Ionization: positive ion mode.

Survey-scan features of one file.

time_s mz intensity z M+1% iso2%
507 169.970 1.8e1 - - -
508 111.977 2.0e1 - - -
508 111.981 2.7e1 - - -
509 265.103 3.0e1 - - -
509 171.990 1.5e1 - - -
511 112.014 4.6e1 - - -
511 143.954 1.9e1 - - -
511 145.926 1.8e1 - - -
511 114.969 1.4e1 - - -
511 258.883 1.2e1 - - -
512 115.961 2.1e1 - - -
513 128.947 5.5e1 - - -
513 171.987 1.2e1 - - -
513 159.962 1.6e1 - - -
515 184.978 1.2e1 - - -
516 241.885 1.9e1 - - -
517 265.100 4.6e1 - - -
517 100.009 1.2e1 - - -
518 111.979 2.5e1 - - -
518 158.000 1.5e1 - - -
518 182.961 1.4e1 - - -
521 139.984 2.3e1 - - -
521 111.516 1.6e1 - - -
521 158.003 1.3e1 - - -
522 112.011 4.5e1 - - -
522 117.956 1.6e1 - - -
523 128.949 5.8e1 1 9 -
523 141.955 4.4e1 - - -
524 140.994 1.3e1 - - -
525 265.101 3.2e1 - - -
527 169.977 1.9e1 - - -
527 143.958 1.5e1 - - -
528 141.958 4.6e1 - - -
528 111.517 2.0e1 - - -
530 115.964 2.4e1 - - -
530 157.998 1.6e1 - - -
531 130.965 5.9e1 - - -
531 303.885 1.3e1 - - -
531 114.969 1.4e1 - - -
532 113.962 6.9e1 - - -
532 169.972 1.7e1 - - -
533 128.950 6.5e1 - - -
533 145.923 1.6e1 - - -
533 159.964 1.3e1 - - -
535 111.982 3.3e1 - - -
535 115.959 1.7e1 - - -
536 113.016 1.2e1 - - -
537 169.971 2.2e1 - - -
537 157.080 1.4e1 - - -
541 426.132 1.6e1 - - -
541 159.960 1.3e1 - - -
541 128.950 5.9e1 - - -
541 115.962 1.9e1 - - -
541 147.064 1.8e1 - - -
542 267.117 6.9e1 - - -
542 111.978 2.4e1 - - -
542 145.924 1.4e1 - - -
542 121.062 7.6e1 1 13 -
542 486.087 6.0e1 1 51 -
542 790.359 5.7e1 - - -
542 100.503 2.0e1 - - -
542 112.958 1.6e1 - - -
543 369.164 3.6e1 - - -
543 241.880 1.6e1 - - -
543 425.127 4.4e1 - - -
544 288.281 1.7e1 - - -
544 182.975 1.4e1 - - -
544 112.515 1.2e1 - - -
544 281.098 3.7e1 - - -
544 791.375 2.8e1 - - -
545 128.947 4.1e1 - - -
545 157.999 1.9e1 - - -
545 101.069 1.5e1 - - -
545 171.991 1.4e1 - - -
546 106.068 1.4e1 - - -
546 419.221 6.6e1 - - -
546 112.014 5.1e1 1 16 -
546 111.982 1.9e1 - - -
547 369.158 2.5e1 - - -
547 489.091 2.5e1 - - -
547 139.985 2.1e1 - - -
547 143.953 1.6e1 - - -
547 128.949 6.1e1 - - -
547 487.233 1.2e1 - - -
548 169.979 1.5e1 - - -
549 267.120 5.9e1 - - -
549 141.955 3.8e1 - - -
549 159.961 1.9e1 - - -
550 153.980 1.2e1 - - -
550 433.232 5.1e1 - - -
551 366.033 2.5e1 - - -
551 487.098 2.2e1 - - -
551 113.010 1.2e1 - - -
551 389.179 5.1e1 - - -
551 425.128 3.6e1 - - -
551 791.367 2.4e1 - - -
552 157.997 1.9e1 - - -
552 235.005 1.7e1 - - -
552 140.991 1.4e1 - - -
553 281.101 3.6e1 - - -
